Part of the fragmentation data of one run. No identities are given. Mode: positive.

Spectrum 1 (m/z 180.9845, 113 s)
97.9689  43
97.9861  8
101.0034  100
102.9993  27
106.0745  8
113.9858  8
124.9871  10
140.0125  8
141.9564  20
144.9875  9
159.9689  9
161.0112  8
162.9734  26
180.9855  9

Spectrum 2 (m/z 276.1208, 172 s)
121.1028  7
155.0739  7
179.1076  6
195.0903  10
197.1179  25
205.0514  6
219.0976  6
235.0612  8
259.9958  16
261.1135  6
261.9937  13
274.1269  6
274.1673  6
276.1215  100

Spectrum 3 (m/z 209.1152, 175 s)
120.9968  7
122.0676  8
139.0876  7
149.0567  7
151.0754  14
161.0968  10
163.1133  7
166.0502  9
168.9919  10
189.1320  13
189.1698  7
191.1080  12
193.0897  11
209.1159  100

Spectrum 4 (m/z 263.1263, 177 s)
123.0809  9
131.0490  7
163.1113  9
166.0815  9
185.1205  11
207.0620  11
219.0992  15
220.1027  33
221.1047  9
227.0641  9
246.1862  8
261.0058  8
261.1050  12
263.1246  100

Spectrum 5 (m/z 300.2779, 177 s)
105.0697  10
140.1434  9
171.1287  9
177.0767  8
179.1117  14
199.0531  9
211.0853  8
219.1007  25
220.1004  26
221.1147  17
223.0880  12
257.1229  8
280.1414  9
300.2785  100

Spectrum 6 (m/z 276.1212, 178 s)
107.0857  3
133.1046  5
135.1192  5
179.1076  6
181.0769  5
195.0921  14
196.0998  11
197.1175  23
198.1216  5
237.1041  3
259.9958  24
260.9989  6
261.9938  36
276.1224  100

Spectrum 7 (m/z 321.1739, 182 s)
105.0718  15
145.0977  10
161.1353  11
162.9739  23
165.0902  14
174.0886  10
228.0938  11
241.1080  11
255.1507  10
277.1809  11
305.1755  10
319.1498  30
319.1824  18
321.1780  100

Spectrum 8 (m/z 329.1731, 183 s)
123.0410  5
165.0518  6
185.0928  10
229.1058  5
249.1404  8
251.1269  6
263.1228  6
269.1577  7
271.1685  27
283.0874  5
295.1615  6
311.1601  10
327.1518  7
329.1725  100

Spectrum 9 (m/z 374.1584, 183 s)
153.0666  9
157.1005  11
178.0313  9
227.1478  10
245.1495  11
267.1761  13
298.1987  10
311.1949  9
317.1826  17
365.0501  11
371.1737  9
371.2160  13
372.1839  9
374.1577  100

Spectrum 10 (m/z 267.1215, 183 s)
105.0682  12
113.0379  9
124.0875  9
144.1035  11
156.0918  9
158.0299  9
162.0686  8
171.0139  8
173.0239  8
173.1025  8
244.0361  9
249.1141  10
265.1101  9
267.1193  100

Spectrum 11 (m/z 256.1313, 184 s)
107.0828  9
119.0862  8
133.1021  9
144.1014  8
146.1111  10
154.0717  6
176.0663  8
178.1208  11
178.9469  8
227.0878  7
229.1328  8
237.1301  7
254.1768  13
256.1316  100

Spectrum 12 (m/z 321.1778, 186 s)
107.0854  2
109.1024  4
121.0987  2
162.9746  3
177.1270  2
199.1457  2
239.1788  2
240.9874  6
245.1109  2
301.1800  2
303.1583  3
319.1499  13
319.1874  3
321.1781  100

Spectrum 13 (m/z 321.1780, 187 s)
109.1025  2
133.1012  2
162.9752  5
163.1103  2
173.1314  2
201.1295  2
230.1608  2
247.1271  4
261.1171  3
305.1736  3
319.1517  4
319.1924  5
319.2273  3
321.1788  100

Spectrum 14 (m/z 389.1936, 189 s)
161.9067  12
179.0676  12
187.1181  15
229.1217  14
259.1309  12
285.1472  13
300.1545  12
329.1693  14
359.1802  12
371.1876  21
372.1897  13
373.2050  14
387.1788  41
389.1925  100

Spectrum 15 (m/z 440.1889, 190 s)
150.1029  10
222.1067  11
223.0866  11
249.1396  11
291.1063  11
325.1464  16
338.1575  21
367.1866  12
422.1763  35
422.2231  12
423.2175  24
437.2167  12
437.2475  13
440.1907  100

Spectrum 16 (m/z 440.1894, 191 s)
107.0875  4
176.0702  5
241.1053  5
338.1540  9
339.1585  3
361.2424  3
365.1844  4
394.1796  3
395.1814  3
422.1791  16
423.1839  8
437.2590  3
438.2101  5
440.1893  100

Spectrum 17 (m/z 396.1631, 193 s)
121.0098  9
131.0878  10
177.1262  10
199.0588  9
229.0664  9
263.1771  12
299.2018  12
318.1684  12
335.1605  20
349.1534  9
376.2083  9
393.2086  13
394.2087  9
396.1619  100

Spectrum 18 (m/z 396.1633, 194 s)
109.0999  7
150.0519  6
181.1254  10
182.0856  6
211.0738  5
303.2243  5
317.1710  5
319.1523  5
331.2172  5
357.2043  7
393.1883  5
393.2234  14
394.1983  7
396.1640  100

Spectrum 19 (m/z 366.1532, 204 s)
149.0644  7
157.1103  5
189.0900  6
197.0957  6
205.0829  20
207.0973  6
261.1427  10
263.1230  10
289.1351  5
290.1490  8
319.1513  16
320.1502  5
321.1692  6
366.1523  100

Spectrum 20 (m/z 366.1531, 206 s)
135.0783  5
166.0501  4
205.0842  8
207.0961  12
207.1194  4
219.1065  6
263.1223  8
289.1830  4
290.1451  4
291.1581  5
319.1550  8
320.1477  4
347.1702  4
366.1533  100

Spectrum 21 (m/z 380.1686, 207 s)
144.0855  5
163.1178  5
171.1053  5
180.0680  12
203.1046  9
273.1814  5
287.1707  5
303.1539  8
305.1335  12
316.1962  5
339.1071  5
377.2290  10
378.2307  10
380.1673  100

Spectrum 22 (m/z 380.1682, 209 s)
150.1493  12
201.1534  12
219.0986  12
244.1324  15
250.0957  12
276.1581  12
303.1609  19
305.1382  20
345.1962  15
361.2020  12
377.2240  18
378.2328  28
378.2607  12
380.1668  100

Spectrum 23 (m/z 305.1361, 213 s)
105.0743  7
186.0981  6
187.1104  17
193.1300  10
207.1333  8
233.1205  6
243.1410  6
263.1594  8
265.1424  9
275.1946  6
287.1971  9
289.1797  18
303.1564  19
305.1357  100

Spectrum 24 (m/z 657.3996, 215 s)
159.1001  5
265.2019  5
333.1990  5
347.1878  7
355.1486  4
369.1918  4
395.2351  5
399.2098  8
415.1899  5
452.1614  4
563.3900  13
593.3975  17
594.4031  8
657.4002  100

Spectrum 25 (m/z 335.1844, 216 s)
133.1040  4
159.0802  4
173.0956  5
179.9603  5
245.1129  4
257.1613  4
266.0810  4
273.1798  5
285.9574  4
299.2049  5
315.2023  5
333.1592  4
333.2040  57
335.1840  100

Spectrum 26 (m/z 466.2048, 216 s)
230.1267  7
241.1025  10
242.0996  8
248.9072  8
267.1794  8
274.1111  7
281.1714  8
303.0542  7
325.2098  9
329.1567  7
338.1563  11
394.7327  7
464.2375  12
466.2074  100

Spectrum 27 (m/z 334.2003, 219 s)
137.0982  5
166.0813  11
175.1170  4
229.1201  4
259.1234  4
263.0349  4
296.2603  5
315.1556  4
315.1951  5
316.2045  5
317.2154  5
332.1508  4
332.1921  4
334.2004  100

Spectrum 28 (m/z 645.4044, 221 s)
109.1042  6
151.1363  6
160.0431  6
166.0861  6
222.1121  8
243.0360  6
255.1382  11
334.1999  100
335.1641  7
335.2035  35
336.2097  7
374.7042  6
389.2008  7
492.7535  7

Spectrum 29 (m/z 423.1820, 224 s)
183.9784  27
189.0832  29
202.1736  27
215.1353  26
221.0993  34
224.0955  26
273.1497  49
357.1420  30
357.1844  27
361.1174  28
365.1453  31
421.1766  27
421.2184  45
423.1839  100

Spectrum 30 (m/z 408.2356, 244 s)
150.0516  10
199.1221  6
207.0889  10
208.0915  7
222.1105  7
291.1095  6
292.1155  94
293.1170  16
306.1302  23
307.1477  7
389.2393  8
390.2285  16
406.2565  100
408.2368  45

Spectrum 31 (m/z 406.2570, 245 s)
152.0674  4
166.0818  4
207.0892  4
208.0961  4
292.1151  36
293.1164  6
306.1309  3
308.8401  3
329.1789  3
344.2206  3
359.1779  3
369.1000  3
404.2433  5
406.2571  100

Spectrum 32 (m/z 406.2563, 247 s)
128.0697  2
166.0830  7
176.0681  2
208.0986  7
222.1103  3
239.0731  3
246.1109  2
292.1158  39
293.1173  8
343.1758  3
390.2240  3
403.2460  2
404.2408  3
406.2558  100

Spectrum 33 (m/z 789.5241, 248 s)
161.0616  5
166.0863  11
203.1395  5
208.0939  7
222.1124  6
281.0743  6
292.1155  16
305.1154  7
315.1289  5
406.2557  100
406.3206  5
407.2616  29
408.2381  22
437.2115  7

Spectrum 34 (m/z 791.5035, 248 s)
138.0668  5
195.2438  6
276.9785  5
280.1209  5
292.1166  22
293.1162  6
391.2277  5
403.2669  5
406.2552  100
407.2587  38
408.2331  37
409.2433  7
437.1854  6
687.5799  5

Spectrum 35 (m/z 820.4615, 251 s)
198.1273  5
273.0444  6
341.2285  5
343.2389  5
370.2594  5
406.2530  24
407.2577  11
408.2307  5
413.1402  4
436.2371  4
437.1920  100
438.2009  21
439.2472  5
488.2875  10

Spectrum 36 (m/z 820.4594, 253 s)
331.1747  6
355.2112  7
369.2145  6
404.2360  9
406.2564  36
407.2633  14
409.2616  7
433.2214  5
437.1928  100
438.1949  31
439.1995  11
453.1817  7
488.2984  12
492.2227  6

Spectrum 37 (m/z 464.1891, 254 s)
97.0662  9
156.9883  8
238.0966  9
240.1644  11
242.1151  10
265.1013  9
269.1023  8
269.1872  9
286.1661  12
308.9135  9
339.1603  10
346.1877  9
374.1837  10
464.1871  100

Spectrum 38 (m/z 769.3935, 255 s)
74.0937  6
175.0352  6
217.0957  7
283.1138  6
314.1830  6
355.1833  12
388.1565  7
406.2505  7
431.2477  6
437.1920  100
438.1997  26
439.2068  10
442.2158  6
578.1834  6

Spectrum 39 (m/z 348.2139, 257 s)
147.0388  10
147.0750  10
147.1233  11
197.1341  13
205.0959  11
214.1699  10
263.1328  14
267.2085  10
273.1429  15
301.2143  21
303.1526  16
315.1963  10
316.2306  14
348.2130  100

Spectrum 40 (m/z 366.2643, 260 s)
123.0522  9
142.0872  10
144.1003  19
167.1472  11
193.1591  100
194.1656  12
195.1623  9
226.1113  12
234.9928  9
290.2116  32
318.2092  10
348.2524  10
364.2468  64
366.2627  36

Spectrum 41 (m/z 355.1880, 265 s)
101.0277  12
143.0884  9
195.1032  10
212.1116  10
217.0927  9
261.1722  9
275.1482  9
287.1332  11
295.1695  11
300.1990  11
311.0300  9
347.0697  10
353.2334  13
355.1873  100

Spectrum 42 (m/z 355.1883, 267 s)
103.0753  8
103.0986  4
142.0925  4
175.1334  6
176.1358  5
229.1498  4
257.1221  4
261.1526  4
275.1595  5
335.2200  4
339.1950  7
353.1663  7
353.2578  5
355.1873  100

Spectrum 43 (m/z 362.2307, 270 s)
112.9958  3
164.0351  7
190.1497  3
193.1590  9
194.0780  5
213.1610  3
226.9517  4
263.1029  3
290.2029  5
344.2188  49
345.2272  10
359.2398  20
360.2436  31
362.2315  100

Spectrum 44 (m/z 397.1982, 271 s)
73.0508  12
123.0455  13
142.0874  100
144.1039  43
210.1121  14
221.1530  14
266.1405  38
284.1478  13
348.2617  20
366.2643  80
366.6574  11
382.2588  68
383.2662  12
397.1966  18

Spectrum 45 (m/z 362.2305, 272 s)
109.1029  7
120.0786  5
187.0904  6
193.1582  17
265.0849  9
290.2058  9
321.1497  5
341.7983  6
344.2200  48
345.2207  14
359.2403  9
360.2430  20
360.6520  6
362.2312  100

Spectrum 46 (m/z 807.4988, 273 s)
222.1100  9
236.0905  19
237.0967  6
292.1165  10
306.1310  81
307.1365  17
404.2414  54
405.2442  27
406.2550  56
407.2577  11
408.2351  28
409.2409  10
422.2516  100
423.2520  26

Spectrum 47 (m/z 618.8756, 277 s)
142.0881  17
247.1071  17
269.1093  16
275.1108  17
306.1303  16
322.1025  20
328.1110  15
353.1766  17
400.2682  25
419.2425  100
419.7430  65
420.2466  15
422.2505  31
618.8708  81

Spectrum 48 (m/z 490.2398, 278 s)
149.0856  7
166.0823  10
176.0680  6
208.0343  7
222.1094  14
249.1432  7
280.1349  7
306.1318  62
307.1362  16
349.3098  7
410.2454  8
422.2519  100
423.2497  31
475.2528  7

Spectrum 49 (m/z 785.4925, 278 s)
64.0085  10
301.1460  8
306.1311  45
308.1310  8
324.1465  7
383.1815  7
389.1912  9
404.2421  100
405.2456  36
406.2526  16
420.2509  8
422.2512  36
423.2549  12
474.2380  8

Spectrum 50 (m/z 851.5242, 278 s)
306.1310  100
307.1327  18
308.1379  12
404.2402  28
405.2437  12
406.2581  18
422.2510  26
423.2619  11
437.1865  18
452.2614  58
453.2677  16
454.2447  13
455.2738  13
513.2731  12

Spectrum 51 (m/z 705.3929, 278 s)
149.1002  7
166.0834  11
277.1780  7
302.0888  7
305.1754  9
306.1338  100
307.1351  41
308.1376  8
388.2396  10
404.2397  12
422.2547  83
423.2522  23
424.2611  9
537.3253  7

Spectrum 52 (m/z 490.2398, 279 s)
183.1375  6
201.1318  7
222.1093  21
276.1189  7
306.1320  78
307.1375  29
377.1899  6
404.2331  6
405.2221  6
405.2501  6
405.3102  6
422.2518  100
423.2522  30
430.3607  6

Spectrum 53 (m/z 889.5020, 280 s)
198.0526  9
222.1088  31
276.1222  10
306.1322  66
307.1360  16
404.2461  17
422.2513  100
423.2520  26
444.2332  46
445.2350  13
490.2390  62
491.2352  15
843.4962  16
844.5035  14

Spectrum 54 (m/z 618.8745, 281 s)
144.1054  15
145.1026  10
218.0926  11
261.1125  15
297.1250  11
303.1205  13
310.0962  15
322.0963  13
340.0999  13
382.2629  10
400.2700  19
419.2425  100
419.7442  42
618.8751  39

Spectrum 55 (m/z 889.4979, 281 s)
201.1206  11
221.1061  11
222.1094  33
306.1313  87
307.1369  28
422.2499  89
423.2506  29
444.2310  38
490.2368  100
491.2411  17
492.2383  13
492.3000  11
643.3707  11
843.4898  19

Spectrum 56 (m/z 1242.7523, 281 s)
198.0483  19
201.1208  56
202.1201  12
222.1094  100
223.1127  18
244.0908  13
404.2372  18
411.1685  13
444.2300  30
445.2375  13
446.2347  11
838.5008  15
843.4915  87
844.4959  58

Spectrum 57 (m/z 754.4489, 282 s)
150.0735  4
252.0854  3
294.1572  6
306.1297  19
307.1311  4
312.1716  4
353.1708  3
355.1874  100
356.1918  26
396.1334  3
405.2328  4
422.2508  27
423.2550  9
709.4197  4

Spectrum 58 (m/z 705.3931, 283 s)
150.0979  6
205.8692  6
222.1076  11
235.1298  8
260.1213  6
304.7089  6
306.1320  100
306.2077  7
307.1326  21
309.2352  6
355.1934  6
405.2568  6
422.2506  56
423.2493  25

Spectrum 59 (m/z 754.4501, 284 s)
135.0782  9
221.1054  9
306.1307  44
307.1472  9
355.1894  100
356.0559  9
356.1939  19
357.2027  16
357.2738  8
369.2645  10
404.2469  18
422.2542  41
564.7288  9
640.3447  9

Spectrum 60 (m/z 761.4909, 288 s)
164.0689  18
221.1083  10
223.1253  8
248.1291  7
306.1298  48
307.1362  15
323.1899  7
362.2301  37
363.2325  12
404.2375  9
421.2366  8
422.2505  100
423.2510  16
759.3825  9

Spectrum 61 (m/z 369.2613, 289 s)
82.9800  9
95.0882  8
113.0238  9
133.1031  9
144.0998  8
212.1421  11
217.1369  11
282.2273  9
283.1861  12
291.1876  9
295.1855  30
301.1725  8
351.2464  10
369.2614  100

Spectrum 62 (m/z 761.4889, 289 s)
166.0802  23
222.1147  13
306.1315  72
306.1773  13
307.1308  19
362.2298  76
363.2336  29
364.2372  8
420.2454  9
421.2374  8
422.1889  12
422.2509  100
423.2556  34
424.2691  11

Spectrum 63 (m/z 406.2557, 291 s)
189.0918  6
194.1862  6
229.0752  6
231.9944  6
236.0898  6
315.1582  5
315.6672  6
328.1796  6
331.1849  5
350.8293  7
365.0966  5
388.2522  7
404.2391  26
406.2574  100

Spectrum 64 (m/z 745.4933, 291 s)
189.1247  12
362.2316  67
363.2307  16
379.2955  8
388.2471  14
399.1787  8
404.2390  40
405.2398  23
406.2562  100
407.2614  38
422.2676  8
429.0568  9
437.1877  13
515.5665  8

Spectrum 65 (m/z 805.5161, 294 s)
286.0714  8
305.1292  9
306.1306  28
307.1322  14
362.2353  13
404.2429  13
405.2410  9
406.2555  100
407.2560  18
408.2308  9
408.2622  15
422.2478  33
423.2566  21
466.2618  13

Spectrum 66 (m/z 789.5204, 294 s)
222.1087  7
243.1036  8
306.1296  29
333.1802  9
356.8067  9
362.2297  22
388.2406  22
404.2450  27
405.2412  19
406.2537  100
407.2574  32
408.2563  9
452.2586  18
789.5144  9

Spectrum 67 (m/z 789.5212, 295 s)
222.1108  6
306.1351  10
362.2268  23
388.2485  5
389.2415  7
404.2428  23
405.2491  7
406.2577  100
407.2580  18
408.2655  7
409.2617  7
422.2549  11
452.2650  10
502.3333  6

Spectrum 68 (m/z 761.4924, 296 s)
164.0662  5
166.0843  7
167.0841  5
222.1109  8
306.1319  81
307.1363  14
308.1344  7
362.2307  67
363.2338  21
378.2038  3
404.2415  6
422.2519  100
423.2534  31
424.2588  6

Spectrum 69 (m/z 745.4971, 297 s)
166.0835  6
222.1134  3
362.2301  34
363.2349  8
388.2469  6
389.2491  2
404.2398  20
405.2451  4
406.2579  100
407.2607  25
408.2581  6

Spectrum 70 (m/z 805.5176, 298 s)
166.0843  3
306.1323  34
307.1353  8
388.2414  4
404.2410  16
405.2463  4
406.2573  100
407.2606  28
408.2682  7
422.2519  86
423.2550  20
424.2558  3
805.5117  3

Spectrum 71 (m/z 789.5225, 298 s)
166.0839  3
222.1124  3
388.2448  8
389.2501  2
404.2419  20
405.2419  6
406.2571  100
407.2613  26
408.2585  8
422.2490  4
423.2561  3

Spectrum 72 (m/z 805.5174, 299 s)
166.0835  5
306.1310  35
307.1335  7
388.2442  4
404.2398  22
405.2423  8
406.2562  100
407.2596  27
408.2643  4
420.2361  4
422.2504  77
423.2543  22
424.2545  3
805.5098  4

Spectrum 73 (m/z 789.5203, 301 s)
222.1111  3
306.1317  9
307.1360  3
308.1332  3
388.2477  4
393.2532  5
404.2392  57
405.2431  17
406.2556  100
407.2576  26
408.2593  3
422.2525  20
423.2512  8
787.3679  3

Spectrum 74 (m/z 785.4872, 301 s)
164.1067  6
204.1078  8
222.1093  15
267.1235  6
306.1295  23
404.2401  100
405.1881  6
405.2449  40
406.2548  70
407.2631  11
422.1567  7
422.2490  22
423.2515  13
705.1893  6

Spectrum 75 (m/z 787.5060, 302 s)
166.0837  8
167.0847  5
306.1331  24
391.2363  7
400.2619  7
401.2278  5
404.2416  100
405.2455  20
406.2552  47
407.2629  14
408.2625  10
422.2474  16
423.2510  11
619.3544  5

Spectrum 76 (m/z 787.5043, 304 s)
166.0824  6
235.0686  5
278.1297  9
306.1283  16
389.2861  5
404.2391  100
405.2452  25
406.2560  53
407.2581  18
408.2727  8
422.2513  40
631.3593  6
690.3430  6
739.4488  6

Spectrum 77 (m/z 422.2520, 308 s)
164.0698  6
166.0840  20
221.1004  6
222.1113  9
228.1221  11
250.1058  35
251.1123  11
276.1227  3
283.1025  5
306.1330  100
307.1347  14
308.1429  5
404.2408  7
422.2524  70

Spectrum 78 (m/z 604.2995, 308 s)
167.0783  5
244.1202  5
362.2317  5
366.3257  6
372.1846  7
373.1779  6
380.1972  7
403.2008  5
452.2164  6
453.2178  8
533.2793  5
561.7864  5
572.2980  6
604.2993  100

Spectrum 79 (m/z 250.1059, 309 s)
127.0763  7
134.0415  7
142.0405  7
159.0675  7
168.0417  7
175.0880  8
184.0703  9
194.0833  7
197.1023  7
199.0278  7
199.1036  7
205.1333  7
227.9887  7
250.1052  100

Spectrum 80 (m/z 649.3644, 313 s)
144.1040  12
154.0901  12
164.0687  16
166.0851  22
193.0736  16
194.0809  10
228.1240  17
250.1054  100
251.1104  26
268.1165  17
404.2389  16
422.2541  37
423.2536  12
449.2242  14

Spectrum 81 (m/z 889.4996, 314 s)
164.0684  14
166.0847  19
198.0502  29
228.1238  15
250.1063  100
251.1120  29
268.1195  12
272.0877  56
422.2552  31
423.2578  13
444.2300  22
488.2922  17
490.2408  94
491.2432  44

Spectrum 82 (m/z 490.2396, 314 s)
164.0710  12
166.0841  12
199.0532  10
204.1028  9
222.1040  12
250.1044  100
251.1120  26
272.0858  15
283.1012  11
306.1310  11
307.1335  11
422.2597  14
423.2463  10
453.7504  9

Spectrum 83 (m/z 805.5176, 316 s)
164.0684  7
166.0849  15
222.1094  11
250.1058  15
251.1122  7
402.2283  5
404.2414  100
405.2434  26
406.2564  68
407.2588  11
409.1972  6
409.2591  6
422.2498  24
423.2527  7

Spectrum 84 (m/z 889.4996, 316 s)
166.0851  29
198.0494  25
228.1211  20
229.1212  12
250.1046  90
251.1119  14
272.0872  68
273.0898  10
422.2521  32
490.2363  100
491.2433  18
492.2457  12
492.3302  12
821.5247  9

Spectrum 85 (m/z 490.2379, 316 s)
122.0892  11
164.0722  27
166.0844  19
198.0501  40
222.1122  15
228.1226  29
250.1063  100
251.1138  22
268.1083  14
272.0861  23
283.0991  12
422.2526  15
423.2546  19
425.2590  11

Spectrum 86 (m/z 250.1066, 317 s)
119.0733  4
124.1231  5
158.0375  4
166.0848  16
169.0184  4
182.0480  5
195.0689  5
197.0938  5
211.1141  4
220.1190  5
232.0760  4
236.1261  5
239.0836  7
250.1059  100

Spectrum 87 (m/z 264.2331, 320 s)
94.9212  2
112.0771  2
119.0905  4
123.1155  2
128.1082  4
135.1203  5
137.1348  2
140.1093  2
149.1331  4
172.0253  2
191.1771  3
205.1940  18
229.1169  4
264.2335  100

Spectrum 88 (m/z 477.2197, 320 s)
195.0743  10
202.1452  10
225.1246  9
241.1559  9
247.1005  9
250.1051  100
250.1553  11
251.1118  22
295.0793  9
336.3014  12
376.1729  9
428.7260  10
439.3575  13
475.3169  9

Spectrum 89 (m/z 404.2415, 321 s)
142.0883  2
166.0857  4
181.1025  3
222.1127  4
254.1406  4
255.1423  7
259.1337  5
349.2589  2
367.2685  11
368.2715  2
401.2690  2
402.2203  3
402.2650  2
404.2422  100

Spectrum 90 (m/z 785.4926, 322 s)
100.1175  6
166.0836  6
241.0169  6
246.1360  6
287.1602  6
303.2031  6
403.2660  6
404.2396  100
405.2487  40
406.2525  11
422.2641  9
490.4713  7
523.2766  6
737.4217  6

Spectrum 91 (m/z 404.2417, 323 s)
142.0881  4
144.1008  3
166.0836  5
193.1610  2
250.1074  3
254.1398  12
255.1419  8
256.1451  3
293.2337  2
366.2623  6
367.2699  5
368.2744  3
402.2264  2
404.2417  100

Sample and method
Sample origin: Cyanobacteria
Mass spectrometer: maXis
Study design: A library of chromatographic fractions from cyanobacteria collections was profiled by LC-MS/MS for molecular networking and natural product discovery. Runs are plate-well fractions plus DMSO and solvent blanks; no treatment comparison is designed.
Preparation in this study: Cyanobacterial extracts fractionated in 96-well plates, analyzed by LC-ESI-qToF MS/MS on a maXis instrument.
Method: LC-ESI-qToF MS/MS, maXis
Study: Cyanobacteria
Accession: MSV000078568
